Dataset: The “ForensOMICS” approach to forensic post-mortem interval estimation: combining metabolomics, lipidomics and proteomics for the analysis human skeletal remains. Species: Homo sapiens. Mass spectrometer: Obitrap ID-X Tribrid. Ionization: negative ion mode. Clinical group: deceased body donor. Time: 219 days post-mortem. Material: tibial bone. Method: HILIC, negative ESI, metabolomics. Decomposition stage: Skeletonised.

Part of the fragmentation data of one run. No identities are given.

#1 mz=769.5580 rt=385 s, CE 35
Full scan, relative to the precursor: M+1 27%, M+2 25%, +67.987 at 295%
peak 86.995 133
peak 96.091 161
peak 104.893 179
peak 107.922 205
peak 316.708 398
peak 399.764 340
peak 431.111 318
peak 461.116 345
peak 569.534 337
peak 705.499 361
peak 733.583 793
peak 769.554 1000

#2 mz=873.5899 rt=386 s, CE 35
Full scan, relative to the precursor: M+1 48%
peak 102.956 407
peak 112.985 1000
peak 116.051 221
peak 132.913 268
peak 153.841 208
peak 174.061 212
peak 188.206 212
peak 192.841 202
peak 311.174 232
peak 520.818 264
peak 630.879 263
peak 645.555 468
peak 687.545 484
peak 805.659 367

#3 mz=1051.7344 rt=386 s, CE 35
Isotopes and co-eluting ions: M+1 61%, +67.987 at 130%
peak 124.163 120
peak 216.822 210
peak 495.243 563
peak 917.681 470
peak 961.702 1000
peak 1005.734 486
peak 1033.975 225

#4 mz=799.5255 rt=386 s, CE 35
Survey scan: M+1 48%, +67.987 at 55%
peak 94.097 143
peak 96.959 1000
peak 112.973 206
peak 116.074 176
peak 123.119 216
peak 137.952 281
peak 141.831 234
peak 170.877 290
peak 222.232 286
peak 350.155 302
peak 393.062 316
peak 539.767 326

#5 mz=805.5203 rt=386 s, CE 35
peak 168.113 59
peak 411.259 45
peak 433.376 44
peak 516.450 318
peak 534.461 293
peak 564.472 136
peak 627.517 282
peak 645.554 138
peak 759.597 1000

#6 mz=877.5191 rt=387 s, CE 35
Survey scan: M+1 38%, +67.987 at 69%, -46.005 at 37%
peak 94.089 106
peak 115.127 166
peak 135.180 167
peak 146.960 283
peak 174.955 1000
peak 176.851 221
peak 184.016 170
peak 262.221 224
peak 325.902 217
peak 646.087 272
peak 699.558 942
peak 741.603 563
peak 831.656 310
peak 860.883 232

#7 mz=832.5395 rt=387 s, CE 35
peak 126.073 161
peak 132.941 133
peak 168.113 169
peak 194.153 170
peak 200.147 150
peak 205.045 157
peak 278.728 164
peak 368.995 198
peak 542.471 182
peak 543.470 199
peak 654.343 208
peak 786.444 380
peak 786.616 1000
peak 829.196 192

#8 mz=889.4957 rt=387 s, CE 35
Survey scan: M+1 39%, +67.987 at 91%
peak 94.084 433
peak 97.036 412
peak 99.988 317
peak 114.088 354
peak 179.917 458
peak 181.052 570
peak 194.056 544
peak 217.174 524
peak 236.920 547
peak 287.084 690
peak 329.045 505
peak 441.014 716
peak 514.245 800
peak 821.502 1000

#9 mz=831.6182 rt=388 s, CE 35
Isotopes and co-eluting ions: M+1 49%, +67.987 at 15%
peak 144.829 62
peak 212.004 67
peak 306.807 69
peak 313.721 66
peak 459.395 110
peak 542.468 301
peak 544.445 76
peak 560.477 294
peak 560.553 89
peak 590.490 142
peak 687.543 83
peak 730.607 66
peak 785.613 1000
peak 813.829 75

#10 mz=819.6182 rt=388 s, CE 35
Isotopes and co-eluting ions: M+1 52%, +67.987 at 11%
peak 130.086 66
peak 168.113 80
peak 186.124 61
peak 364.356 52
peak 425.275 64
peak 516.451 377
peak 534.462 345
peak 564.472 179
peak 773.612 1000

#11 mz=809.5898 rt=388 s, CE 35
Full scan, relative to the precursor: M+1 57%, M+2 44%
peak 130.086 67
peak 168.113 70
peak 186.124 57
peak 312.263 43
peak 425.274 83
peak 433.378 54
peak 516.451 501
peak 534.462 454
peak 564.472 134
peak 773.613 1000
peak 809.590 769

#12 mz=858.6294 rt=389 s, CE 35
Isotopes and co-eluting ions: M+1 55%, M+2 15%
peak 130.086 68
peak 168.113 71
peak 243.170 40
peak 448.306 47
peak 459.176 45
peak 516.452 381
peak 534.462 352
peak 564.473 186
peak 773.613 1000
peak 794.555 86

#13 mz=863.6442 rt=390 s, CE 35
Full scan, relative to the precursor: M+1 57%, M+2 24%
peak 113.069 42
peak 122.115 50
peak 154.190 56
peak 155.174 55
peak 175.033 61
peak 219.862 68
peak 516.451 321
peak 534.463 282
peak 564.475 113
peak 610.463 89
peak 629.934 85
peak 690.772 76
peak 773.613 1000
peak 822.354 69

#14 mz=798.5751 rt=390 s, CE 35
peak 96.959 1000
peak 122.149 387
peak 191.854 501
peak 303.102 583
peak 693.203 645
peak 704.252 554

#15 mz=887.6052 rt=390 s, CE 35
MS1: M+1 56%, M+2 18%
peak 112.985 1000
peak 516.453 86
peak 534.459 45
peak 773.614 229
peak 887.604 59

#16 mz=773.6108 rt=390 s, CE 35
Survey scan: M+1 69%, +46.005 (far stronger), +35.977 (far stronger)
peak 115.920 199
peak 158.974 219
peak 446.375 385
peak 462.283 221
peak 463.286 562
peak 516.453 510
peak 534.462 415
peak 594.380 346
peak 595.383 780
peak 713.557 414
peak 716.471 182
peak 727.479 946
peak 727.547 250
peak 773.614 1000

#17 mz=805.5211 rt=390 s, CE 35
peak 102.956 46
peak 232.918 46
peak 250.153 44
peak 307.893 42
peak 312.353 42
peak 347.889 48
peak 411.257 53
peak 516.452 287
peak 534.462 252
peak 564.471 130
peak 627.518 735
peak 645.554 57
peak 759.602 1000
peak 796.360 50

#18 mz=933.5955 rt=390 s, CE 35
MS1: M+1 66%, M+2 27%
peak 99.925 48
peak 100.933 764
peak 115.920 585
peak 158.975 1000

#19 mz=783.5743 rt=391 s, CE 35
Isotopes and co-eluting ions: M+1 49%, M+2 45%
peak 130.087 123
peak 186.124 89
peak 198.204 89
peak 286.040 92
peak 425.276 159
peak 490.436 598
peak 508.446 441
peak 526.146 103
peak 528.705 94
peak 538.459 172
peak 647.337 107
peak 738.811 99
peak 747.598 1000
peak 783.574 743

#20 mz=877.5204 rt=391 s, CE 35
peak 94.973 198
peak 99.127 295
peak 103.853 243
peak 118.987 274
peak 130.877 286
peak 174.166 374
peak 174.955 664
peak 229.014 350
peak 258.124 375
peak 298.924 385
peak 445.076 423
peak 573.464 541
peak 678.583 414
peak 699.559 1000

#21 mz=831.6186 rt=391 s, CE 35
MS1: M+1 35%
peak 112.985 235
peak 169.138 187
peak 176.100 206
peak 189.122 203
peak 224.231 229
peak 235.952 205
peak 257.300 282
peak 257.895 217
peak 324.860 235
peak 387.735 256
peak 520.198 260
peak 542.464 351
peak 701.642 245
peak 785.613 1000

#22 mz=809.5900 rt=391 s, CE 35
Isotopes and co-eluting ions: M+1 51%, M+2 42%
peak 130.086 84
peak 168.113 78
peak 186.124 63
peak 364.357 43
peak 425.275 74
peak 433.378 41
peak 516.451 460
peak 534.462 446
peak 564.472 152
peak 773.613 1000
peak 809.590 711

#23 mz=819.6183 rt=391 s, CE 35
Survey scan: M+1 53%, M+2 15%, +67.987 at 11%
peak 130.086 50
peak 168.113 56
peak 186.123 42
peak 516.451 109
peak 517.454 250
peak 534.461 118
peak 535.465 247
peak 564.472 54
peak 565.475 125
peak 774.616 1000

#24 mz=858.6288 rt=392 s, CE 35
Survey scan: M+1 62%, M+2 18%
peak 130.086 75
peak 168.113 54
peak 186.123 49
peak 425.274 59
peak 516.451 383
peak 534.462 357
peak 564.472 200
peak 773.612 1000

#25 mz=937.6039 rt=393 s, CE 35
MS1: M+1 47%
peak 118.992 674
peak 122.099 344
peak 162.982 579
peak 198.850 325
peak 241.216 1000
peak 269.247 872
peak 377.910 336
peak 389.702 360
peak 392.117 377
peak 397.134 351
peak 604.072 326
peak 623.401 378
peak 779.217 409
peak 891.599 543

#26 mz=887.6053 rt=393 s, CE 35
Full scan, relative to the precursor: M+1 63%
peak 112.985 1000
peak 534.458 54
peak 773.612 254
peak 887.608 109

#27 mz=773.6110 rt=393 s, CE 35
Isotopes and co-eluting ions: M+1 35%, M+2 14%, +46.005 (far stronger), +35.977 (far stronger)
peak 158.974 93
peak 168.042 145
peak 267.232 144
peak 295.262 86
peak 423.920 50
peak 462.284 109
peak 463.287 138
peak 516.451 102
peak 534.462 119
peak 594.382 70
peak 595.384 362
peak 713.557 1000
peak 727.478 234
peak 773.612 176

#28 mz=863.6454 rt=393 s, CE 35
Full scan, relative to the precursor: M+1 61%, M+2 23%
peak 231.922 75
peak 297.277 72
peak 323.099 79
peak 413.023 79
peak 425.273 98
peak 449.112 80
peak 516.452 267
peak 534.463 269
peak 564.474 192
peak 571.313 85
peak 621.233 72
peak 773.613 1000
peak 792.396 88
peak 823.145 88

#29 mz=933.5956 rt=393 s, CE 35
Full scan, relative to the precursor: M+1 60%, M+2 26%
peak 99.925 42
peak 100.933 818
peak 115.920 503
peak 158.975 1000

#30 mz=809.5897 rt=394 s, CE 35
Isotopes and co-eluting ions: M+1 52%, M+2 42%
peak 130.086 66
peak 168.113 84
peak 186.123 56
peak 312.264 45
peak 364.356 42
peak 425.274 64
peak 433.378 44
peak 516.451 422
peak 534.461 394
peak 564.472 168
peak 773.612 1000
peak 809.589 760

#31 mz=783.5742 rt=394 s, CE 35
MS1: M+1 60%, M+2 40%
peak 130.086 97
peak 168.113 80
peak 186.123 47
peak 338.340 70
peak 425.275 69
peak 490.435 440
peak 508.446 474
peak 538.456 189
peak 647.332 59
peak 747.597 1000
peak 783.574 875

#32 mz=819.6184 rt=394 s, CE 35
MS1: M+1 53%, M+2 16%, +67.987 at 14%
peak 130.086 47
peak 168.113 42
peak 186.123 41
peak 516.451 86
peak 517.454 226
peak 534.461 102
peak 535.465 234
peak 564.472 47
peak 565.475 130
peak 774.616 1000

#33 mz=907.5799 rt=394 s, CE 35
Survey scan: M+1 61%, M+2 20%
peak 93.898 79
peak 100.933 886
peak 115.920 523
peak 116.141 130
peak 158.974 1000
peak 182.140 151
peak 350.979 157
peak 358.798 178
peak 413.747 144
peak 415.701 179
peak 429.118 178
peak 492.956 193

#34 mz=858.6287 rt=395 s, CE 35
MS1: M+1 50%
peak 159.202 45
peak 168.113 79
peak 186.124 41
peak 243.941 42
peak 309.288 46
peak 412.702 43
peak 425.276 56
peak 516.451 304
peak 530.462 49
peak 534.462 395
peak 564.473 183
peak 610.802 46
peak 773.613 1000
peak 794.561 61

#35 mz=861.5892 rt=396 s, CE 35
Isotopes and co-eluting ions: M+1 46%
peak 112.985 1000
peak 122.117 154
peak 131.870 168
peak 140.109 185
peak 140.127 177
peak 148.871 187
peak 150.104 166
peak 160.122 166
peak 177.876 201
peak 243.145 212
peak 247.000 223
peak 256.776 193
peak 258.892 228
peak 690.800 240

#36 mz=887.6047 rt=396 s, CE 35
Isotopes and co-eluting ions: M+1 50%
peak 109.903 48
peak 112.985 1000
peak 115.920 47
peak 155.153 46
peak 161.029 58
peak 163.192 49
peak 217.811 68
peak 418.804 62
peak 444.736 70
peak 773.607 104
peak 887.613 77

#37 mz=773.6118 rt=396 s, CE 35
peak 100.933 66
peak 115.920 44
peak 158.974 94
peak 168.042 118
peak 267.232 42
peak 446.376 50
peak 462.287 62
peak 463.286 169
peak 516.452 54
peak 594.383 62
peak 595.384 276
peak 713.558 1000
peak 727.479 195
peak 773.609 48

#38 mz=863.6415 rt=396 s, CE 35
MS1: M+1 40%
peak 112.984 186
peak 171.889 234
peak 173.123 206
peak 178.108 217
peak 227.200 263
peak 256.022 239
peak 323.096 353
peak 337.949 248
peak 364.875 261
peak 486.884 271
peak 530.228 272
peak 627.994 296
peak 633.740 257
peak 773.614 1000

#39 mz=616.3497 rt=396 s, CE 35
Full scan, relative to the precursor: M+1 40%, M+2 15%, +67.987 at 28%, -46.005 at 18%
peak 132.953 104
peak 219.123 92
peak 253.298 94
peak 313.303 95
peak 328.170 101
peak 348.086 114
peak 421.268 120
peak 463.286 161
peak 480.296 175
peak 481.297 1000
peak 571.347 868
peak 609.839 107

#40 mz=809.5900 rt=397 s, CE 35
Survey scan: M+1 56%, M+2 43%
peak 130.086 78
peak 168.113 80
peak 186.123 57
peak 364.356 60
peak 425.274 84
peak 433.378 58
peak 516.451 593
peak 534.462 451
peak 564.472 172
peak 773.613 1000
peak 809.590 730

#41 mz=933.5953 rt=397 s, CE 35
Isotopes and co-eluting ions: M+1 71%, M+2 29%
peak 99.925 47
peak 100.933 828
peak 115.920 480
peak 153.068 69
peak 158.975 1000
peak 189.887 67
peak 223.052 60
peak 298.758 71
peak 391.251 85
peak 488.519 80
peak 594.144 75
peak 626.411 83
peak 843.311 71
peak 845.394 87

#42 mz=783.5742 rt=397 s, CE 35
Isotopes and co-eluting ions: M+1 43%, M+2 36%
peak 110.981 41
peak 130.087 65
peak 168.113 55
peak 213.940 58
peak 311.901 76
peak 317.845 58
peak 425.273 69
peak 490.435 366
peak 508.446 262
peak 538.456 125
peak 747.597 1000
peak 783.573 713

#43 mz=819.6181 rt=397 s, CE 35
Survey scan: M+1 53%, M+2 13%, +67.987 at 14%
peak 130.086 63
peak 168.113 71
peak 186.123 45
peak 364.356 47
peak 425.274 71
peak 516.451 438
peak 534.461 390
peak 564.472 203
peak 773.613 1000

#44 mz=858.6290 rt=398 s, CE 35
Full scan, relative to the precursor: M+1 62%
peak 129.105 81
peak 151.087 123
peak 174.190 105
peak 239.003 126
peak 377.179 128
peak 516.452 427
peak 534.463 257
peak 547.919 151
peak 668.038 146
peak 773.612 1000
peak 794.559 231
peak 816.164 141

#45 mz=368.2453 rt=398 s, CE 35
peak 90.918 142
peak 100.095 155
peak 156.998 177
peak 183.050 175
peak 192.201 136
peak 199.044 267
peak 199.829 149
peak 224.076 522
peak 224.088 157
peak 268.064 181
peak 296.097 557
peak 324.091 1000

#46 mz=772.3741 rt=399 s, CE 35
peak 100.933 271
peak 115.920 169
peak 158.975 306
peak 181.135 91
peak 202.848 110
peak 257.970 107
peak 345.652 109
peak 375.447 98
peak 462.285 725
peak 504.474 109
peak 594.380 1000
peak 650.431 102
peak 726.479 550
peak 759.125 122

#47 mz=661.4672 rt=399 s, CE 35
peak 90.117 90
peak 135.031 167
peak 327.288 87
peak 364.125 102
peak 449.318 137
peak 481.300 142
peak 483.296 235
peak 615.393 220
peak 661.467 1000

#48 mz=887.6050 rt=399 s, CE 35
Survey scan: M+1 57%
peak 100.933 173
peak 112.985 1000
peak 113.005 112
peak 131.885 154
peak 150.081 142
peak 158.975 198
peak 173.797 156
peak 701.575 260

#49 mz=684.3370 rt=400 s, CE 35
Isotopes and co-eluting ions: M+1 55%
peak 95.970 163
peak 103.132 151
peak 112.985 742
peak 122.075 145
peak 122.080 139
peak 132.888 133
peak 370.447 139
peak 440.399 137
peak 497.410 152
peak 505.318 362
peak 506.320 1000
peak 545.481 151
peak 638.416 692

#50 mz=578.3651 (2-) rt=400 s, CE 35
peak 116.050 1000
peak 147.294 137
peak 147.303 191
peak 147.313 541
peak 147.321 228
peak 147.331 215
peak 147.358 143
peak 173.408 840
peak 352.936 176
peak 380.418 142
peak 456.159 158
peak 473.446 152
peak 518.008 144
peak 923.492 180

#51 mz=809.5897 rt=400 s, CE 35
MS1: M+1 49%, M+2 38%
peak 130.086 55
peak 168.113 85
peak 186.123 59
peak 364.357 71
peak 425.274 112
peak 433.378 51
peak 516.451 455
peak 534.462 420
peak 564.473 151
peak 773.612 1000
peak 809.589 659

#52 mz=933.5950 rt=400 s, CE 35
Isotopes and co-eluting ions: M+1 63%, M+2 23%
peak 100.933 938
peak 115.920 625
peak 138.067 125
peak 158.975 1000
peak 159.836 132
peak 185.934 168
peak 218.201 164
peak 266.985 161
peak 427.422 193
peak 521.382 214

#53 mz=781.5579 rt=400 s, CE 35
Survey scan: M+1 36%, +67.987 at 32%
peak 145.872 299
peak 182.839 341
peak 185.133 367
peak 236.282 394
peak 279.232 350
peak 288.741 410
peak 324.664 410
peak 336.258 419
peak 356.169 421
peak 357.032 427
peak 508.444 493
peak 647.335 503
peak 707.699 463
peak 747.599 1000

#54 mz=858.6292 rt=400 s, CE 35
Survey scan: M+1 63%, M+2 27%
peak 182.015 205
peak 209.238 181
peak 516.449 522
peak 527.297 227
peak 534.461 391
peak 564.475 295
peak 685.558 213
peak 773.614 1000
peak 794.557 513
peak 829.150 240

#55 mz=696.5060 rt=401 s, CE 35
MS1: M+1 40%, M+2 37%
peak 101.051 74
peak 138.066 306
peak 150.920 83
peak 180.077 773
peak 222.087 530
peak 371.766 101
peak 371.862 105
peak 448.315 331
peak 629.104 97
peak 638.045 88
peak 660.529 1000

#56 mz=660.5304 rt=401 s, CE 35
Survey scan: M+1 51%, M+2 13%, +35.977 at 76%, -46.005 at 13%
peak 138.067 503
peak 180.077 1000
peak 222.087 515
peak 253.216 103
peak 274.093 60
peak 401.409 61
peak 448.317 770
peak 466.369 63
peak 480.296 261
peak 481.297 194
peak 482.297 488
peak 614.392 527
peak 640.324 65
peak 660.529 607

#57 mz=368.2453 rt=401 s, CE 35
peak 111.088 177
peak 180.088 194
peak 182.230 172
peak 182.863 177
peak 186.815 193
peak 192.056 180
peak 199.044 218
peak 199.163 176
peak 224.076 877
peak 266.913 192
peak 268.067 252
peak 290.939 192
peak 296.097 808
peak 324.092 1000

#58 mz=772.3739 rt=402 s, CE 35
peak 100.933 301
peak 115.920 119
peak 147.933 66
peak 158.975 237
peak 168.172 79
peak 177.038 67
peak 233.291 90
peak 244.158 89
peak 340.934 73
peak 375.237 95
peak 462.284 839
peak 594.381 1000
peak 664.031 98
peak 726.478 528

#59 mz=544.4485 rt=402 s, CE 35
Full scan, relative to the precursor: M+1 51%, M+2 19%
peak 98.977 50
peak 178.141 49
peak 224.930 51
peak 316.952 50
peak 344.092 46
peak 375.237 105
peak 386.178 51
peak 391.232 67
peak 480.295 663
peak 498.306 1000
peak 539.721 55

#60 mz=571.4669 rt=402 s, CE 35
peak 82.032 550
peak 84.877 476
peak 163.047 509
peak 244.019 467
peak 249.850 489
peak 283.228 502
peak 393.232 709
peak 525.330 1000

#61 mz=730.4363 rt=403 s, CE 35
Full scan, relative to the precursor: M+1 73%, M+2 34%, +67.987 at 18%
peak 100.933 148
peak 157.020 88
peak 158.976 134
peak 375.239 97
peak 439.909 88
peak 462.288 284
peak 463.291 656
peak 552.338 136
peak 553.340 668
peak 595.387 568
peak 685.439 1000

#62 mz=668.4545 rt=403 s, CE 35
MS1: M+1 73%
peak 84.926 240
peak 100.933 907
peak 112.985 493
peak 119.070 227
peak 139.896 182
peak 158.975 1000
peak 353.060 221
peak 355.983 214
peak 398.170 193
peak 588.112 219
peak 633.091 241

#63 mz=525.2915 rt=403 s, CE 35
peak 75.158 114
peak 86.344 94
peak 94.792 108
peak 102.306 98
peak 110.717 111
peak 113.452 93
peak 120.726 94
peak 122.236 97
peak 131.320 92
peak 139.595 96
peak 173.407 1000
peak 282.466 99
peak 315.329 110
peak 525.293 822

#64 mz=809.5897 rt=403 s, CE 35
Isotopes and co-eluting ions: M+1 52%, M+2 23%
peak 130.086 84
peak 168.113 73
peak 186.124 73
peak 303.270 67
peak 338.922 66
peak 364.357 75
peak 425.275 110
peak 516.451 462
peak 534.462 477
peak 563.101 59
peak 564.472 186
peak 763.422 109
peak 773.613 1000
peak 809.589 756

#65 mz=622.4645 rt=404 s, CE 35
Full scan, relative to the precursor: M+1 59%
peak 86.048 124
peak 98.039 116
peak 99.057 112
peak 112.985 1000
peak 119.832 114
peak 280.890 120
peak 297.976 125
peak 366.757 123

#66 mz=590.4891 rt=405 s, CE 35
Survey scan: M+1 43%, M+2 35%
peak 80.916 456
peak 102.873 395
peak 171.882 463
peak 188.990 372
peak 214.111 521
peak 306.046 532
peak 344.014 501
peak 378.295 470
peak 590.489 1000

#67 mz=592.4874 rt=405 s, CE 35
peak 223.739 919
peak 427.956 918
peak 469.227 842
peak 485.005 1000

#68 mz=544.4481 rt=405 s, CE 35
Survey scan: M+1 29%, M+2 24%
peak 249.177 66
peak 335.236 68
peak 353.765 85
peak 375.237 161
peak 462.284 114
peak 480.295 932
peak 480.923 74
peak 498.306 1000
peak 544.449 94

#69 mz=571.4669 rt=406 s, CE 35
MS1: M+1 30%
peak 173.080 710
peak 196.901 600
peak 277.222 710
peak 391.232 667
peak 393.229 895
peak 413.460 731
peak 525.329 1000

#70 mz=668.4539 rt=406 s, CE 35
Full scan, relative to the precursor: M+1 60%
peak 100.933 889
peak 112.985 354
peak 115.920 401
peak 136.118 65
peak 158.975 1000
peak 287.828 68
peak 317.278 68
peak 336.698 68
peak 365.712 63
peak 380.972 71
peak 394.123 63
peak 409.003 63
peak 548.406 68
peak 651.467 67

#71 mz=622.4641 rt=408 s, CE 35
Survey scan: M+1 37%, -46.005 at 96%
peak 100.131 132
peak 112.985 1000
peak 128.112 128
peak 131.823 137
peak 250.049 214
peak 256.808 157
peak 290.157 135
peak 382.462 157
peak 398.793 152
peak 434.291 140
peak 476.512 195
peak 534.095 148
peak 552.453 164

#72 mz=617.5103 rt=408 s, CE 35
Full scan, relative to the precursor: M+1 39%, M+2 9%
peak 225.221 70
peak 226.225 50
peak 271.226 77
peak 272.230 64
peak 315.271 62
peak 375.239 40
peak 376.241 60
peak 463.286 60
peak 480.295 127
peak 481.298 471
peak 555.317 58
peak 570.507 43
peak 571.347 362
peak 571.511 1000

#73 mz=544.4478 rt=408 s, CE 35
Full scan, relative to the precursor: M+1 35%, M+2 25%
peak 108.884 47
peak 116.145 49
peak 184.042 88
peak 192.099 51
peak 339.873 44
peak 375.239 63
peak 390.735 61
peak 391.233 95
peak 459.813 53
peak 462.285 66
peak 480.295 604
peak 498.306 1000
peak 544.449 68

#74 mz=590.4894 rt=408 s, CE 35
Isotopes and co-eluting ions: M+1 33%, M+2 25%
peak 104.905 117
peak 131.006 151
peak 275.205 118
peak 277.983 130
peak 353.100 125
peak 389.209 131
peak 434.840 131
peak 436.898 143
peak 580.572 113
peak 590.491 1000

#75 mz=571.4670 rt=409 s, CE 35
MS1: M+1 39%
peak 178.137 264
peak 210.881 307
peak 224.089 299
peak 255.732 289
peak 311.279 279
peak 317.711 335
peak 343.127 337
peak 393.231 1000
peak 525.332 585
peak 529.671 308

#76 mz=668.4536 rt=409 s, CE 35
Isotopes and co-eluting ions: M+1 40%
peak 88.052 183
peak 100.933 1000
peak 112.985 717
peak 115.920 356
peak 118.028 166
peak 144.060 169
peak 158.975 737
peak 168.977 182
peak 183.170 191
peak 207.989 174
peak 283.717 190
peak 616.727 187
peak 664.444 207

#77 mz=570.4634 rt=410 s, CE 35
peak 268.004 141
peak 332.656 137
peak 391.233 314
peak 392.234 1000
peak 480.294 321
peak 486.193 130
peak 510.824 135
peak 524.331 707

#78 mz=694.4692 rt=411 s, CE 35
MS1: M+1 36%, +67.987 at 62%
peak 85.963 257
peak 100.933 857
peak 115.920 497
peak 158.974 1000
peak 217.974 283
peak 330.072 335
peak 578.766 313

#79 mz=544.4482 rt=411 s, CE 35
peak 71.999 45
peak 96.024 47
peak 184.043 57
peak 309.018 51
peak 323.393 48
peak 360.806 47
peak 375.238 81
peak 390.770 49
peak 391.232 64
peak 406.348 47
peak 432.808 46
peak 462.286 70
peak 480.295 632
peak 498.306 1000

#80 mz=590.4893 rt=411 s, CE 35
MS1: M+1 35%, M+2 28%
peak 113.084 219
peak 159.016 258
peak 244.888 297
peak 590.489 1000

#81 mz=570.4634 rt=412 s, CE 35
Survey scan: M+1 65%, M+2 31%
peak 169.907 423
peak 231.822 442
peak 235.296 432
peak 252.838 588
peak 310.069 443
peak 392.235 549
peak 480.296 441
peak 526.334 1000
peak 546.584 528

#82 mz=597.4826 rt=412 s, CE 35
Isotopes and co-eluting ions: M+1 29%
peak 94.108 564
peak 120.032 551
peak 205.978 550
peak 237.887 616
peak 316.748 573
peak 552.495 1000
peak 557.129 575

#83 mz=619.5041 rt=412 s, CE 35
peak 98.894 601
peak 145.866 635
peak 150.008 548
peak 238.738 655
peak 240.811 601
peak 286.199 708
peak 435.036 554
peak 469.691 654
peak 481.298 585
peak 483.300 654
peak 573.346 1000

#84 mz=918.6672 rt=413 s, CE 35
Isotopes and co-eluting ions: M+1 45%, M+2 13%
peak 96.959 12
peak 102.073 19
peak 102.077 18
peak 113.891 8
peak 193.810 11
peak 256.060 11
peak 310.740 13
peak 336.002 11
peak 459.397 11
peak 634.431 23
peak 635.415 21
peak 644.617 12
peak 662.428 85
peak 918.666 1000

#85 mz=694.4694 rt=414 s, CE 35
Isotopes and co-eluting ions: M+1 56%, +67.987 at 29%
peak 81.942 159
peak 100.933 776
peak 115.920 392
peak 150.031 194
peak 158.974 1000
peak 180.137 185
peak 244.296 174
peak 248.291 181
peak 564.920 182
peak 648.338 296

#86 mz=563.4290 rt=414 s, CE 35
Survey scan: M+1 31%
peak 73.955 146
peak 100.933 292
peak 101.060 122
peak 139.076 155
peak 158.975 245
peak 183.138 170
peak 218.759 157
peak 320.657 124
peak 546.492 194
peak 555.473 143
peak 563.429 1000

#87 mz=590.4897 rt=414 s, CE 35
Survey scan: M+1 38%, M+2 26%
peak 118.998 623
peak 139.160 633
peak 164.970 571
peak 360.009 595
peak 373.962 563
peak 590.489 1000

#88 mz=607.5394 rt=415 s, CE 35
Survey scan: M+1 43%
peak 122.166 765
peak 167.964 611
peak 360.243 611
peak 561.538 1000

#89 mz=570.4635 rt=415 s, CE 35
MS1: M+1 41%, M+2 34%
peak 177.918 158
peak 245.153 187
peak 290.004 203
peak 301.244 213
peak 304.880 162
peak 391.232 232
peak 392.234 1000
peak 524.331 542

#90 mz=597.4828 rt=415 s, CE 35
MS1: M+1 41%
peak 82.775 84
peak 91.473 76
peak 129.571 80
peak 173.405 1000
peak 330.512 89
peak 349.312 81
peak 407.665 99
peak 547.294 89

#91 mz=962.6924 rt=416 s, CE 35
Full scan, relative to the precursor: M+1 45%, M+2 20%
peak 106.969 22
peak 196.874 20
peak 204.964 21
peak 286.784 21
peak 445.495 22
peak 480.275 26
peak 492.749 26
peak 619.135 24
peak 661.433 62
peak 706.454 228
peak 829.776 27
peak 917.670 32
peak 943.618 29
peak 962.693 1000
